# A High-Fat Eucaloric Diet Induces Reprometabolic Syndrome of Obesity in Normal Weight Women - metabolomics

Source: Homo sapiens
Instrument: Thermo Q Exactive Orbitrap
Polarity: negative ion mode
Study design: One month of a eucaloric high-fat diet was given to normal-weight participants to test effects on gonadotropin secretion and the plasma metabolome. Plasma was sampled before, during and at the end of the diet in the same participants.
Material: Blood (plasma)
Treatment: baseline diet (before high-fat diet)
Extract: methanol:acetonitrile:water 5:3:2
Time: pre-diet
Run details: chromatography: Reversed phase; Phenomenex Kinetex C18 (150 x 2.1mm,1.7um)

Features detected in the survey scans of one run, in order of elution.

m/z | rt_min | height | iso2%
126.995 | 1.46 | 7.0e4 | -
572.903 | 1.46 | 6.4e4 | -
586.919 | 1.46 | 6.2e4 | -
452.960 | 1.46 | 6.2e4 | -
466.939 | 1.46 | 5.1e4 | -
548.942 | 1.46 | 3.7e4 | -
640.892 | 1.46 | 3.6e4 | -
422.949 | 1.46 | 3.5e4 | -
490.937 | 1.46 | 3.1e4 | -
610.880 | 1.46 | 3.1e4 | -
708.879 | 1.46 | 2.9e4 | -
534.926 | 1.46 | 2.4e4 | -
198.931 | 1.46 | 2.3e4 | -
616.930 | 1.46 | 2.0e4 | -
140.980 | 1.46 | 1.6e4 | -
380.946 | 1.46 | 1.5e4 | -
654.907 | 1.46 | 3.7e4 | -
722.894 | 1.46 | 2.6e4 | -
167.996 | 1.47 | 1.8e4 | -
173.046 | 1.47 | 1.5e4 | -
248.997 | 1.48 | 2.6e5 | -
398.988 | 1.48 | 1.5e5 | -
532.947 | 1.48 | 1.0e5 | -
466.975 | 1.48 | 7.4e4 | -
668.922 | 1.48 | 5.0e4 | -
326.975 | 1.48 | 3.8e4 | -
736.910 | 1.48 | 3.5e4 | -
572.939 | 1.48 | 2.9e4 | -
654.942 | 1.48 | 2.7e4 | -
504.952 | 1.48 | 2.5e4 | -
462.950 | 1.48 | 2.3e4 | -
548.978 | 1.48 | 1.9e4 | -
818.913 | 1.48 | 1.9e4 | -
158.006 | 1.48 | 1.9e4 | -
181.022 | 1.48 | 1.7e4 | -
804.897 | 1.48 | 1.6e4 | -
154.996 | 1.48 | 1.4e4 | -
330.964 | 1.48 | 3.2e5 | -
331.000 | 1.48 | 3.1e5 | -
412.967 | 1.48 | 2.1e5 | -
494.970 | 1.48 | 1.9e5 | -
396.972 | 1.48 | 1.3e5 | -
464.960 | 1.48 | 1.3e5 | -
546.963 | 1.48 | 1.1e5 | -
478.975 | 1.48 | 1.0e5 | -
480.955 | 1.48 | 9.4e4 | -
614.950 | 1.48 | 8.8e4 | -
562.958 | 1.48 | 8.0e4 | -
600.935 | 1.48 | 7.7e4 | -
480.991 | 1.48 | 7.5e4 | -
682.938 | 1.48 | 5.7e4 | -
328.985 | 1.48 | 4.9e4 | -
630.946 | 1.48 | 4.8e4 | -
141.008 | 1.48 | 4.7e4 | -
750.926 | 1.48 | 4.0e4 | -
126.993 | 1.48 | 2.7e4 | -
562.993 | 1.48 | 2.5e4 | -
668.958 | 1.48 | 2.1e4 | -
586.955 | 1.48 | 2.1e4 | -
199.069 | 1.48 | 2.0e4 | -
626.912 | 1.48 | 1.9e4 | -
640.926 | 1.48 | 1.9e4 | -
100.008 | 1.48 | 1.7e4 | -
176.046 | 1.48 | 1.7e4 | -
708.913 | 1.48 | 1.6e4 | -
436.965 | 1.48 | 1.5e4 | -
410.988 | 1.49 | 7.5e4 | -
764.942 | 1.49 | 4.6e4 | -
476.965 | 1.49 | 3.5e4 | -
408.978 | 1.49 | 2.5e4 | -
394.962 | 1.49 | 1.8e4 | -
644.962 | 1.49 | 6.5e4 | -
832.929 | 1.49 | 2.8e4 | -
576.973 | 1.51 | 1.4e5 | -
696.954 | 1.51 | 7.9e4 | -
572.984 | 1.51 | 2.3e4 | -
640.972 | 1.51 | 2.0e4 | -
654.987 | 1.51 | 1.8e4 | -
224.015 | 1.51 | 1.5e4 | -
508.986 | 1.51 | 4.0e5 | -
263.013 | 1.51 | 3.4e5 | -
345.016 | 1.51 | 3.0e5 | -
590.989 | 1.51 | 2.9e5 | -
672.993 | 1.51 | 2.0e5 | -
413.004 | 1.51 | 2.0e5 | -
141.011 | 1.51 | 1.8e5 | -
427.019 | 1.51 | 1.6e5 | -
277.995 | 1.51 | 1.4e5 | -
560.978 | 1.51 | 1.1e5 | -
658.978 | 1.51 | 1.1e5 | -
628.966 | 1.51 | 1.1e5 | -
754.997 | 1.51 | 1.0e5 | -
495.007 | 1.51 | 9.2e4 | -
642.982 | 1.51 | 8.8e4 | -
710.970 | 1.51 | 8.4e4 | -
740.982 | 1.51 | 7.3e4 | -
724.985 | 1.51 | 7.2e4 | -
492.991 | 1.51 | 7.1e4 | -
778.957 | 1.51 | 5.8e4 | -
509.021 | 1.51 | 5.8e4 | -
688.012 | 1.51 | 5.7e4 | -
851.014 | 1.51 | 5.3e4 | -
846.945 | 1.51 | 4.8e4 | -
340.990 | 1.51 | 4.0e4 | -
726.966 | 1.51 | 3.8e4 | -
141.063 | 1.51 | 3.7e4 | -
928.948 | 1.51 | 3.4e4 | -
860.960 | 1.51 | 3.1e4 | -
413.971 | 1.51 | 3.0e4 | -
874.975 | 1.51 | 2.9e4 | -
558.968 | 1.51 | 2.8e4 | -
525.006 | 1.51 | 2.5e4 | -
822.983 | 1.51 | 2.4e4 | -
133.051 | 1.51 | 2.3e4 | -
443.004 | 1.51 | 2.2e4 | -
770.015 | 1.51 | 2.1e4 | -
577.010 | 1.51 | 2.1e4 | -
97.026 | 1.51 | 2.0e4 | -
346.984 | 1.51 | 1.8e4 | -
495.974 | 1.51 | 1.8e4 | -
600.972 | 1.51 | 1.7e4 | -
84.021 | 1.51 | 1.7e4 | -
574.994 | 1.52 | 5.4e4 | -
806.988 | 1.52 | 4.1e4 | -
739.000 | 1.52 | 2.6e4 | -
205.073 | 1.52 | 1.6e4 | -
137.054 | 1.52 | 1.5e4 | -
117.927 | 1.53 | 2.5e5 | -
141.010 | 1.53 | 2.2e5 | -
141.009 | 1.53 | 1.0e5 | -
792.973 | 1.53 | 5.6e4 | -
185.017 | 1.53 | 5.3e4 | -
490.981 | 1.53 | 4.4e4 | -
837.000 | 1.53 | 4.4e4 | -
656.997 | 1.53 | 4.2e4 | -
756.953 | 1.53 | 2.7e4 | -
158.938 | 1.53 | 2.3e4 | -
264.016 | 1.53 | 2.3e4 | -
68.781 | 1.53 | 1.9e4 | -
167.045 | 1.53 | 1.8e4 | -
755.998 | 1.53 | 1.7e4 | -
146.024 | 1.53 | 1.4e4 | -
687.008 | 1.54 | 2.4e5 | -
701.024 | 1.54 | 2.4e5 | -
538.021 | 1.54 | 1.2e5 | -
606.008 | 1.54 | 6.3e4 | -
591.993 | 1.54 | 4.5e4 | -
427.987 | 1.54 | 4.4e4 | -
673.996 | 1.54 | 3.4e4 | -
422.994 | 1.54 | 2.5e4 | -
956.978 | 1.54 | 1.8e4 | -
67.224 | 1.54 | 1.6e4 | -
769.011 | 1.54 | 9.1e4 | -
634.040 | 1.54 | 5.8e4 | -
141.032 | 1.54 | 3.6e4 | -
126.019 | 1.54 | 2.4e4 | -
933.017 | 1.54 | 2.0e4 | -
306.019 | 1.54 | 2.0e4 | -
587.000 | 1.54 | 2.0e4 | -
591.025 | 1.54 | 1.3e4 | -
442.002 | 1.55 | 9.7e4 | -
783.027 | 1.55 | 7.2e4 | -
888.991 | 1.55 | 2.5e4 | -
130.050 | 1.55 | 1.6e4 | -
131.045 | 1.55 | 1.5e4 | -
605.005 | 1.55 | 4.0e5 | -
524.005 | 1.55 | 8.2e4 | -
140.999 | 1.55 | 4.8e4 | -
361.000 | 1.55 | 3.3e4 | -
852.972 | 1.55 | 2.9e4 | -
127.013 | 1.55 | 2.9e4 | -
346.020 | 1.55 | 2.4e4 | -
712.927 | 1.55 | 2.1e4 | -
771.977 | 1.55 | 2.1e4 | -
70.338 | 1.55 | 1.5e4 | -
865.030 | 1.56 | 2.7e4 | -
633.036 | 1.57 | 3.1e5 | -
715.040 | 1.57 | 1.3e5 | -
674.952 | 1.57 | 3.9e4 | -
504.997 | 1.57 | 3.5e4 | -
813.016 | 1.57 | 3.2e4 | -
68.781 | 1.57 | 2.1e4 | -
635.040 | 1.57 | 2.0e4 | -
703.029 | 1.57 | 1.4e4 | -
292.011 | 1.57 | 2.8e5 | -
141.005 | 1.57 | 4.6e4 | -
797.043 | 1.57 | 3.7e4 | -
223.011 | 1.57 | 1.8e4 | -
140.970 | 1.58 | 5.6e4 | -
141.029 | 1.58 | 5.6e4 | -
209.999 | 1.58 | 2.3e4 | -
182.012 | 1.58 | 2.3e4 | -
689.971 | 1.58 | 2.3e4 | -
890.949 | 1.58 | 2.2e4 | -
140.034 | 1.58 | 1.3e4 | -
141.025 | 1.58 | 6.7e4 | -
881.004 | 1.58 | 3.0e4 | -
127.008 | 1.58 | 2.6e4 | -
108.005 | 1.58 | 2.4e4 | -
866.988 | 1.59 | 3.1e4 | -
567.007 | 1.60 | 4.1e5 | 9
620.979 | 1.60 | 2.8e5 | 11
649.010 | 1.60 | 2.6e5 | 10
716.998 | 1.60 | 2.0e5 | 11
702.982 | 1.60 | 1.8e5 | -
141.023 | 1.60 | 1.1e5 | -
731.013 | 1.60 | 1.1e5 | -
389.031 | 1.60 | 6.4e4 | -
293.012 | 1.60 | 6.3e4 | -
576.952 | 1.60 | 4.2e4 | -
540.973 | 1.60 | 3.8e4 | -
223.031 | 1.60 | 2.7e4 | -
607.967 | 1.60 | 2.6e4 | -
508.965 | 1.60 | 2.5e4 | -
896.977 | 1.60 | 1.8e4 | -
70.556 | 1.60 | 1.5e4 | -
306.027 | 1.60 | 4.2e5 | -
538.976 | 1.60 | 3.8e5 | -
634.994 | 1.60 | 3.3e5 | -
100.998 | 1.60 | 2.2e5 | -
688.967 | 1.60 | 1.0e5 | -
732.972 | 1.60 | 9.2e4 | -
799.001 | 1.60 | 7.3e4 | -
784.985 | 1.60 | 7.2e4 | -
746.988 | 1.60 | 5.8e4 | -
800.959 | 1.60 | 5.6e4 | -
814.975 | 1.60 | 4.9e4 | -
770.971 | 1.60 | 4.6e4 | -
636.994 | 1.60 | 4.1e4 | -
501.981 | 1.60 | 2.6e4 | -
720.955 | 1.60 | 2.1e4 | -
588.958 | 1.60 | 1.8e4 | -
115.005 | 1.60 | 1.8e4 | -
224.023 | 1.61 | 3.0e5 | -
650.969 | 1.61 | 1.6e5 | -
664.984 | 1.61 | 9.7e4 | -
390.982 | 1.61 | 9.1e4 | -
227.101 | 1.61 | 5.1e4 | -
644.939 | 1.61 | 2.8e4 | -
584.980 | 1.61 | 2.6e4 | -
828.991 | 1.61 | 2.4e4 | -
590.968 | 1.61 | 2.4e4 | -
181.022 | 1.61 | 1.9e4 | -
195.996 | 1.61 | 1.9e4 | -
93.027 | 1.61 | 1.6e4 | -
82.002 | 1.61 | 6.9e4 | -
637.956 | 1.61 | 2.3e4 | -
113.992 | 1.62 | 7.3e4 | -
472.985 | 1.62 | 5.1e4 | -
680.958 | 1.62 | 3.4e4 | -
155.032 | 1.62 | 2.3e4 | -
520.970 | 1.62 | 2.1e4 | -
719.959 | 1.62 | 2.0e4 | -
830.949 | 1.62 | 1.9e4 | -
127.995 | 1.63 | 2.2e5 | -
524.960 | 1.63 | 2.1e5 | -
500.978 | 1.63 | 2.1e5 | -
582.981 | 1.63 | 1.8e5 | -
606.963 | 1.63 | 1.5e5 | -
113.980 | 1.63 | 1.1e5 | -
124.000 | 1.63 | 9.5e4 | -
635.998 | 1.63 | 7.3e4 | -
308.980 | 1.63 | 6.9e4 | -
539.979 | 1.63 | 6.4e4 | -
734.930 | 1.63 | 5.9e4 | -
142.011 | 1.63 | 5.6e4 | -
488.960 | 1.63 | 5.2e4 | -
726.943 | 1.63 | 5.1e4 | -
442.992 | 1.63 | 5.0e4 | -
748.945 | 1.63 | 4.5e4 | -
157.011 | 1.63 | 4.2e4 | -
502.976 | 1.63 | 3.7e4 | -
109.985 | 1.63 | 3.6e4 | -
658.954 | 1.63 | 3.5e4 | -
786.943 | 1.63 | 3.3e4 | -
506.955 | 1.63 | 3.3e4 | -
740.958 | 1.63 | 3.1e4 | -
816.933 | 1.63 | 3.0e4 | -
278.996 | 1.63 | 3.0e4 | -
638.952 | 1.63 | 2.9e4 | -
67.986 | 1.63 | 2.9e4 | -
578.932 | 1.63 | 2.8e4 | -
135.055 | 1.63 | 2.8e4 | -
292.003 | 1.63 | 2.5e4 | -
87.027 | 1.63 | 2.0e4 | -
882.961 | 1.63 | 2.0e4 | -
314.970 | 1.63 | 1.9e4 | -
608.961 | 1.63 | 1.8e4 | -
568.965 | 1.63 | 2.2e5 | 21
554.950 | 1.63 | 1.8e5 | -
636.953 | 1.63 | 1.5e5 | -
592.948 | 1.63 | 6.6e4 | -
240.992 | 1.63 | 4.4e4 | -
487.966 | 1.63 | 3.1e4 | -
239.997 | 1.63 | 2.9e4 | -
674.928 | 1.63 | 2.7e4 | -
592.926 | 1.63 | 2.7e4 | -
361.957 | 1.63 | 1.9e4 | -
426.961 | 1.63 | 1.7e4 | -
442.957 | 1.64 | 1.7e5 | -
718.956 | 1.64 | 8.3e4 | -
666.943 | 1.64 | 6.2e4 | -
420.973 | 1.64 | 4.0e4 | -
419.979 | 1.64 | 3.5e4 | -
510.980 | 1.64 | 2.9e4 | -
660.913 | 1.64 | 2.6e4 | -
510.923 | 1.64 | 2.5e4 | -
496.965 | 1.64 | 2.4e4 | -
762.962 | 1.64 | 1.8e4 | -
622.937 | 1.64 | 9.0e4 | -
510.944 | 1.64 | 7.8e4 | -
704.941 | 1.64 | 6.0e4 | -
562.936 | 1.64 | 3.7e4 | -
526.956 | 1.64 | 2.9e4 | -
690.926 | 1.64 | 2.7e4 | -
624.936 | 1.64 | 1.9e4 | -
486.962 | 1.65 | 2.6e5 | -
360.990 | 1.65 | 9.6e4 | -
584.940 | 1.65 | 8.6e4 | -
428.977 | 1.65 | 7.0e4 | -
516.951 | 1.65 | 6.0e4 | -
598.955 | 1.65 | 5.1e4 | -
720.915 | 1.65 | 3.3e4 | -
494.950 | 1.65 | 3.2e4 | -
143.990 | 1.65 | 2.0e4 | -
404.959 | 1.65 | 4.2e5 | 14
336.972 | 1.65 | 3.5e5 | 13
418.975 | 1.65 | 3.0e5 | -
360.954 | 1.65 | 2.8e5 | -
472.946 | 1.65 | 1.9e5 | 18
76.987 | 1.65 | 1.4e5 | -
248.961 | 1.65 | 1.3e5 | -
458.931 | 1.65 | 1.3e5 | -
540.934 | 1.65 | 1.2e5 | -
278.987 | 1.65 | 1.2e5 | -
346.974 | 1.65 | 1.1e5 | -
126.996 | 1.65 | 1.1e5 | -
502.936 | 1.65 | 1.0e5 | -
570.924 | 1.65 | 9.9e4 | -
307.985 | 1.65 | 8.7e4 | -
332.959 | 1.65 | 8.2e4 | -
556.908 | 1.65 | 7.3e4 | -
652.927 | 1.65 | 7.1e4 | -
196.983 | 1.65 | 6.9e4 | -
526.918 | 1.65 | 6.9e4 | -
428.941 | 1.65 | 6.8e4 | -
376.965 | 1.65 | 6.6e4 | -
444.952 | 1.65 | 5.9e4 | -
608.922 | 1.65 | 5.3e4 | -
496.908 | 1.65 | 4.4e4 | -
414.926 | 1.65 | 3.5e4 | -
556.948 | 1.65 | 3.5e4 | -
302.969 | 1.65 | 3.5e4 | -
624.896 | 1.65 | 3.5e4 | -
578.910 | 1.65 | 3.4e4 | -
76.003 | 1.65 | 3.4e4 | -
668.900 | 1.65 | 3.4e4 | -
706.898 | 1.65 | 3.2e4 | -
496.929 | 1.65 | 3.1e4 | -
594.884 | 1.65 | 2.7e4 | -
548.921 | 1.65 | 2.4e4 | -
682.916 | 1.65 | 2.4e4 | -
215.129 | 1.65 | 2.3e4 | -
580.869 | 1.65 | 2.1e4 | -
586.938 | 1.65 | 2.0e4 | -
428.920 | 1.65 | 1.8e4 | -
158.006 | 1.65 | 1.7e4 | -
322.956 | 1.66 | 3.7e5 | 14
278.950 | 1.66 | 3.1e5 | -
390.943 | 1.66 | 3.0e5 | 15
376.928 | 1.66 | 1.7e5 | -
100.998 | 1.66 | 1.5e5 | -
420.933 | 1.66 | 1.3e5 | -
346.938 | 1.66 | 1.1e5 | -
264.971 | 1.66 | 1.0e5 | -
488.920 | 1.66 | 9.7e4 | -
434.949 | 1.66 | 9.0e4 | -
213.085 | 1.66 | 7.0e4 | -
444.915 | 1.66 | 6.6e4 | -
638.911 | 1.66 | 6.4e4 | -
542.892 | 1.66 | 5.1e4 | -
318.943 | 1.66 | 4.6e4 | -
414.962 | 1.66 | 4.5e4 | -
512.902 | 1.66 | 3.9e4 | -
460.926 | 1.66 | 3.4e4 | -
654.885 | 1.66 | 3.0e4 | -
600.913 | 1.66 | 3.0e4 | -
400.946 | 1.66 | 2.9e4 | -
412.946 | 1.66 | 2.7e4 | -
422.931 | 1.66 | 2.6e4 | -
398.931 | 1.66 | 2.4e4 | -
594.905 | 1.66 | 2.4e4 | -
262.956 | 1.66 | 2.3e4 | -
482.892 | 1.66 | 2.3e4 | -
564.895 | 1.66 | 2.0e4 | -
356.964 | 1.66 | 1.9e4 | -
512.939 | 1.66 | 1.9e4 | -
308.940 | 1.67 | 2.7e5 | 13
210.962 | 1.67 | 2.5e5 | -
254.968 | 1.67 | 1.0e5 | -
